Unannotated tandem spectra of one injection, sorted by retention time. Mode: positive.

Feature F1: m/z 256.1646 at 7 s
main peaks [20-100%]: 127.0812 / 154.9706 / 163.0682 / 214.1455 / 239.1297 | other peaks [0-20%]: 59.0490 / 59.0601 / 77.0371 / 83.0816 / 84.0784 / 85.0372 / 89.0582 / 100.1105 / 105.0296 / 113.9465 / 127.0444 / 131.0757 / 133.0800 / 154.0816 / 155.0001 / 155.0379 / 155.0747 / 155.1086 / 157.0953 / 170.0735 / 173.0880 / 173.1200 / 195.9464 / 195.9966 / 196.1342 / 196.9113 / 197.0835 / 197.1193 / 198.1140 / 214.1084 / 238.1422

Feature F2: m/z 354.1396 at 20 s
main peaks [20-100%]: 131.0284 / 247.1074 | other peaks [0-20%]: 59.0493 / 113.0548 / 131.0645 / 171.0578 / 189.0684 / 203.0482 / 265.1180 / 271.0386 / 317.0429 / 319.1002 / 337.1008 / 337.1324 / 337.2063

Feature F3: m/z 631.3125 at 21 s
main peaks [20-100%]: 299.1392 / 513.2118 / 613.2299 | other peaks [0-20%]: 155.0699 / 173.0807 / 217.1075 / 229.0972 / 233.0912 / 241.0959 / 255.1122 / 269.0917 / 283.1094 / 284.1159 / 297.0875 / 301.1180 / 302.1255 / 313.1181 / 315.0981 / 325.1194 / 331.1295 / 345.1485 / 389.1801 / 399.1570 / 426.1658 / 427.1504 / 433.2086 / 449.1599 / 453.1938 / 495.2033 / 512.2054 / 531.2225 / 571.2169 / 585.2392 / 589.2294 / 595.2195 / 605.2831

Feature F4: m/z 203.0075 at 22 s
main peaks [20-100%]: 120.9661 | other peaks [0-20%]: 104.9932 / 203.0060

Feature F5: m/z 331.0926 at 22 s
main peaks [20-100%]: 166.9507 / 271.1168 / 331.0904 | other peaks [0-20%]: 98.9889 / 112.8941 / 112.9083 / 114.8935 / 116.8938 / 136.9403 / 150.0285 / 150.9780 / 166.9764 / 176.9906 / 197.1124 / 198.0881 / 218.9455 / 226.0837 / 232.9855 / 233.0556 / 233.0795 / 248.7790 / 248.9500 / 249.0238 / 249.0421 / 249.0675 / 253.0682 / 254.0772 / 254.8541 / 268.0927 / 270.0797 / 270.8232 / 271.0332 / 272.8288 / 295.0861 / 299.1383 / 314.1491

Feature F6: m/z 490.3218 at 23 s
main peaks [20-100%]: 490.3204 | other peaks [0-20%]: 59.0517 / 89.0615 / 103.0755 / 112.8963 / 114.8921 / 136.9418 / 147.1052 / 177.1108 / 227.9678 / 227.9930 / 236.9137 / 269.1312 / 292.0485 / 292.8839 / 293.8957 / 294.8673 / 307.0060 / 308.0171 / 309.0123 / 309.9045 / 310.0151 / 310.8535 / 326.0751 / 326.1798 / 391.8599 / 391.9886 / 392.0210 / 407.8908 / 407.9979 / 408.0439 / 408.7934 / 430.0370 / 430.1570 / 455.2784 / 473.2943

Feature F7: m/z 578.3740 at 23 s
main peaks [20-100%]: 316.9175 / 480.9269 / 578.3736 | other peaks [0-20%]: 89.0629 / 103.0816 / 112.8937 / 133.0831 / 136.9397 / 210.8795 / 218.9456 / 221.1344 / 234.9158 / 284.9731 / 287.1047 / 294.8813 / 300.9477 / 301.9457 / 307.0151 / 308.8466 / 332.9029 / 341.1229 / 354.9778 / 382.7843 / 382.9373 / 382.9566 / 398.9211 / 398.9464 / 405.9546 / 410.1351 / 414.8937 / 480.1209 / 495.9789 / 496.8982 / 518.1029 / 561.3409

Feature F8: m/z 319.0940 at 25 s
main peaks [20-100%]: 136.9403 / 138.9384 / 220.9404 / 319.0961 | other peaks [0-20%]: 94.9303 / 122.9250 / 176.8754 / 218.9436 / 220.9020 / 234.9172 / 236.9174 / 236.9858 / 258.9853 / 274.9120

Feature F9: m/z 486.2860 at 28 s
main peaks [20-100%]: 100.1135 / 486.2849 | other peaks [0-20%]: 55.0581 / 83.0873 / 105.0709 / 121.0662 / 267.1231 / 369.1722 / 387.1811 / 484.7391

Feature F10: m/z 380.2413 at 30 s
main peaks [20-100%]: 100.1139 / 380.2383 | other peaks [0-20%]: 88.1140 / 102.1261 / 113.0607 / 115.0406 / 133.0953 / 135.0827 / 143.1560 / 146.1197 / 173.0786 / 195.1266 / 214.9671 / 221.1207 / 245.1431 / 251.0453 / 256.9635 / 279.0576 / 279.1017 / 281.1397 / 296.1568 / 303.1433 / 303.2323 / 317.2127 / 327.2316 / 338.9703 / 345.2082 / 345.2436 / 346.0088 / 363.1547 / 363.1721 / 363.1917 / 363.2216 / 363.2469 / 363.2841 / 363.3132

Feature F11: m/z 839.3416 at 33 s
main peaks [20-100%]: 425.1367 / 453.1674 | other peaks [0-20%]: 839.3399

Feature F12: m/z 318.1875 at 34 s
main peaks [20-100%]: 113.0607 / 301.1646 / 318.1913 | other peaks [0-20%]: 55.0212 / 132.1031 / 150.1125 / 171.1046 / 185.0814 / 219.2092 / 244.9957 / 274.2731 / 301.2325

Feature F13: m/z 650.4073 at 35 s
main peaks [20-100%]: 219.1748 / 650.4045 | other peaks [0-20%]: 119.0855 / 135.0816 / 203.1416 / 235.1811 / 236.1377 / 236.1830 / 281.1372 / 415.2122 / 432.2392 / 437.1943

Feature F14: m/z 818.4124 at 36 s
main peaks [20-100%]: 387.1810 / 415.2127 / 432.2397 / 818.4117 | other peaks [0-20%]: 105.0712 / 119.0863 / 135.0811 / 267.1236 / 281.1384 / 295.1179 / 397.2030 / 404.2075

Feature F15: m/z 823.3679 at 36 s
main peaks [20-100%]: 409.1642 / 437.1946 / 823.3665 | other peaks [0-20%]: 453.1693

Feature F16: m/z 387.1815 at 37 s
main peaks [20-100%]: 105.0712 / 331.1315 / 387.1850 | other peaks [0-20%]: 69.0351 / 77.0393 / 79.0570 / 83.0505 / 93.0708 / 103.0559 / 105.1357 / 111.0435 / 119.0502 / 119.0861 / 121.0648 / 129.0537 / 133.0670 / 147.0658 / 157.1012 / 171.1200 / 173.1340 / 175.0149 / 201.1272 / 219.1387 / 227.0409 / 231.0819 / 267.1236 / 275.0676 / 281.1058 / 369.1772

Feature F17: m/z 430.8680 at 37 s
main peaks [20-100%]: 133.0656 / 297.1353 / 414.2008 / 415.2149 | other peaks [0-20%]: 103.0453 / 119.0833 / 129.0462 / 134.0661 / 135.0794 / 147.0664 / 151.0728 / 279.1221 / 311.1890 / 395.1806 / 413.1815 / 413.2137

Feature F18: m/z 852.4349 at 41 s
main peaks [20-100%]: 437.1935 / 438.1980

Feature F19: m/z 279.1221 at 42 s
main peaks [20-100%]: 98.9762 / 149.0250 / 158.9960 / 159.0335 / 201.0467 | other peaks [0-20%]: 54.9868 / 59.0530 / 71.9550 / 79.0542 / 83.0500 / 105.0717 / 111.0434 / 121.0287 / 129.0565 / 133.0680 / 158.0123 / 162.9775 / 170.0252 / 171.0329 / 173.0563 / 177.0437 / 187.1466 / 194.0952 / 205.0813 / 205.0920 / 219.0184 / 219.0551 / 219.0909 / 220.1338 / 237.1738 / 261.2208

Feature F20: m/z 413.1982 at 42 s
main peaks [20-100%]: 133.0640 / 279.1201 / 413.1960 | other peaks [0-20%]: 69.0361 / 79.0579 / 83.0508 / 84.0784 / 105.0695 / 107.0860 / 117.0732 / 119.0884 / 129.0533 / 133.0856 / 135.0791 / 151.0750 / 156.0957 / 195.1230 / 203.1135 / 215.1077 / 227.1092 / 245.1109 / 263.1275 / 283.1869 / 314.1632 / 395.1823 / 395.3187 / 396.3072

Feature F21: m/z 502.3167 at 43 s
main peaks [20-100%]: 88.0773 / 88.1137 / 119.0867 / 415.2124 | other peaks [0-20%]: 70.0680 / 135.0804 / 281.1396 / 295.1190 / 397.1978 / 500.6886

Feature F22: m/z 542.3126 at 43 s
main peaks [20-100%]: 542.3121 | other peaks [0-20%]: 83.0874 / 89.0630 / 100.1133 / 119.0843 / 128.1188 / 133.0859 / 133.0985 / 177.1141 / 195.1242 / 199.1776 / 239.1501 / 277.2161 / 283.1727 / 327.2028 / 331.2790 / 331.3034 / 375.3282 / 415.2166 / 443.2028 / 443.2286 / 482.1288 / 489.1407 / 489.3611 / 507.3562 / 507.3746 / 507.3981 / 525.2493 / 525.3948 / 525.4203 / 540.6018

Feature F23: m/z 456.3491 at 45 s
main peaks [20-100%]: 88.1132 / 327.2021 / 403.3219 / 421.3295 / 439.3300 / 456.3553 | other peaks [0-20%]: 88.0769 / 89.0611 / 133.0865 / 177.1101 / 201.1871 / 279.2296 / 375.3227 / 385.3118

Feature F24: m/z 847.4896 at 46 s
main peaks [20-100%]: 415.2125 / 416.2169 / 432.2393 / 433.2435 | other peaks [0-20%]: 119.0868 / 120.0896 / 135.0816 / 136.0848 / 281.1400 / 282.1437 / 295.1191 / 296.1218 / 397.2019 / 398.2061

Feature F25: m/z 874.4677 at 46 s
main peaks [20-100%]: 415.2110 / 443.2069 / 460.2697 | other peaks [0-20%]: 119.0860 / 135.0811 / 147.1196 / 281.1404 / 295.1163 / 397.1996 / 432.2347 / 437.1882 / 437.1985 / 443.2370 / 458.1814 / 459.1743 / 459.2176 / 460.1805 / 460.3331 / 460.4077 / 667.7448

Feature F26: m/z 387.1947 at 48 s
main peaks [20-100%]: 175.0163 / 314.1245 / 331.1319 / 370.1865 / 387.1926 | other peaks [0-20%]: 83.0506 / 101.0621 / 105.0708 / 130.0827 / 133.0636 / 134.0675 / 145.0998 / 157.0965 / 173.1289 / 176.0212 / 181.0298 / 183.1183 / 215.1326 / 227.0455 / 231.0810 / 257.0564 / 258.0579 / 275.0688 / 313.1218 / 330.0891 / 352.2043 / 369.1826 / 369.2101

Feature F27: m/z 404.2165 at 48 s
main peaks [20-100%]: 331.1309 / 387.1943 | other peaks [0-20%]: 105.0700 / 121.0655 / 133.0674 / 175.0161 / 227.0475 / 231.0788 / 275.0687 / 404.2214

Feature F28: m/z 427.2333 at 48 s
main peaks [20-100%]: 59.0632 / 427.2377 | other peaks [0-20%]: 135.0839 / 247.1738 / 269.1550 / 279.2393 / 284.1765 / 374.2802 / 391.3199 / 391.3557 / 410.3282

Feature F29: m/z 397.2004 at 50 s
main peaks [20-100%]: 119.0861 / 397.1989 | other peaks [0-20%]: 83.0556 / 91.0567 / 101.0222 / 105.0681 / 107.0863 / 113.0620 / 115.0579 / 117.0705 / 133.0644 / 133.0935 / 135.0802 / 145.1018 / 157.0976 / 157.1100 / 159.1180 / 161.0972 / 171.1161 / 199.1129 / 207.1014 / 217.1197 / 245.1162 / 247.1285 / 263.1264 / 310.1674 / 337.1949

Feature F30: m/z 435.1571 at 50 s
main peaks [20-100%]: 119.0866 / 120.0894 / 418.2217 | other peaks [0-20%]: 98.9861 / 107.0873 / 108.0924 / 117.0727 / 121.0925 / 129.0567 / 133.0636 / 134.0681 / 135.0826 / 136.0829 / 137.0914 / 210.9519 / 212.9493 / 229.0133 / 281.1341 / 283.1429 / 284.1485 / 320.9214 / 322.9070 / 322.9251 / 324.9192 / 352.1890 / 417.2268

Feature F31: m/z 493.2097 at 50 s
main peaks [20-100%]: 331.1316 / 395.1031 / 433.1558 / 451.1667 / 493.2152 | other peaks [0-20%]: 59.0623 / 88.0779 / 97.0761 / 117.0086 / 147.0243 / 165.0329 / 175.0161 / 231.0790 / 254.9855 / 275.0628 / 313.1150 / 313.1289 / 320.9203 / 321.0316 / 321.0505 / 322.9095 / 339.0401 / 369.1806 / 377.0911 / 387.1961 / 432.8875 / 437.1501 / 448.1967 / 448.2241 / 476.2984

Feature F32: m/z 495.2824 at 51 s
main peaks [20-100%]: 435.1670 / 437.1923 / 478.1942 / 495.2821 | other peaks [0-20%]: 59.0606 / 59.0704 / 99.0937 / 214.1505 / 231.1709 / 361.1654 / 389.2037 / 393.0789 / 394.0888 / 394.1122 / 397.1019 / 421.1195 / 421.2296 / 422.1136 / 437.2168 / 452.1661 / 453.1580 / 453.1751

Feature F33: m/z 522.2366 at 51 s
main peaks [20-100%]: 393.0867 / 449.1503 | other peaks [0-20%]: 260.9921 / 337.0253 / 385.1624 / 437.1969 / 460.1798 / 466.1790 / 505.2163 / 522.2386

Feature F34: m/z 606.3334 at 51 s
main peaks [20-100%]: 451.1670 / 550.2714 / 606.3336 | other peaks [0-20%]: 100.1135 / 331.1318 / 377.0937 / 387.1929 / 395.1057 / 433.1543

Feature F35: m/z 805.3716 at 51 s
main peaks [20-100%]: 437.1954 / 805.3743 | other peaks [0-20%]: 391.1871 / 421.2175 / 435.8067

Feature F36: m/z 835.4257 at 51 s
main peaks [20-100%]: 421.2200 / 437.1948 / 835.4203 | other peaks [0-20%]: 287.1471 / 419.1872 / 420.2197 / 421.1674

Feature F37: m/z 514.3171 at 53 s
main peaks [20-100%]: 100.1134 / 119.0863 / 415.2124 / 514.3166 | other peaks [0-20%]: 55.0581 / 83.0876 / 107.0864 / 133.0656 / 135.0805 / 281.1389 / 295.1166 / 397.1996 / 454.1688 / 497.3691 / 512.6821

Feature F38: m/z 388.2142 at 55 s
main peaks [20-100%]: 315.1335 / 371.2018 / 388.2140 | other peaks [0-20%]: 119.0874 / 129.0564 / 133.0657 / 134.0675 / 143.0904 / 145.0985 / 147.1106 / 157.1030 / 159.1160 / 161.1277 / 163.0767 / 173.0974 / 173.1394 / 174.0994 / 175.0181 / 185.1331 / 203.1399 / 203.1486 / 221.1559 / 230.2467 / 237.1112 / 241.1804 / 259.0778 / 259.1964 / 289.2641 / 314.1228 / 327.1984 / 328.0951 / 332.1421 / 343.1531 / 353.2173 / 371.2543 / 371.3210

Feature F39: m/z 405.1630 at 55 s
main peaks [20-100%]: 349.0970 / 405.1620 | other peaks [0-20%]: 70.0385 / 83.0517 / 84.0841 / 105.0704 / 106.0735 / 117.0692 / 121.0676 / 122.0226 / 133.0692 / 134.0698 / 159.1197 / 175.0044 / 175.0199 / 227.0476 / 231.0795 / 241.0215 / 252.1311 / 253.1324 / 293.0352 / 318.1966 / 322.1490 / 337.1852 / 387.3182 / 388.1814 / 388.2026 / 388.2443

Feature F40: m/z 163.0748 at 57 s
main peaks [20-100%]: 77.0406 / 105.0340 / 163.0762 | other peaks [0-20%]: 50.0183 / 51.0281 / 60.0461 / 61.0358 / 61.0692 / 79.0606 / 85.0821 / 91.0554 / 102.0910 / 102.9692 / 103.0873 / 103.0985 / 105.0600 / 107.0691 / 122.1265 / 123.0825 / 130.0695 / 135.0786 / 135.0967 / 147.0817

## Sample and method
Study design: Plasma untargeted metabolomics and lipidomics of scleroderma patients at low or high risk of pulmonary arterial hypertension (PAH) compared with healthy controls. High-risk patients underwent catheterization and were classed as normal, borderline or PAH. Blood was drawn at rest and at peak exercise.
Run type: pooled QC
Method: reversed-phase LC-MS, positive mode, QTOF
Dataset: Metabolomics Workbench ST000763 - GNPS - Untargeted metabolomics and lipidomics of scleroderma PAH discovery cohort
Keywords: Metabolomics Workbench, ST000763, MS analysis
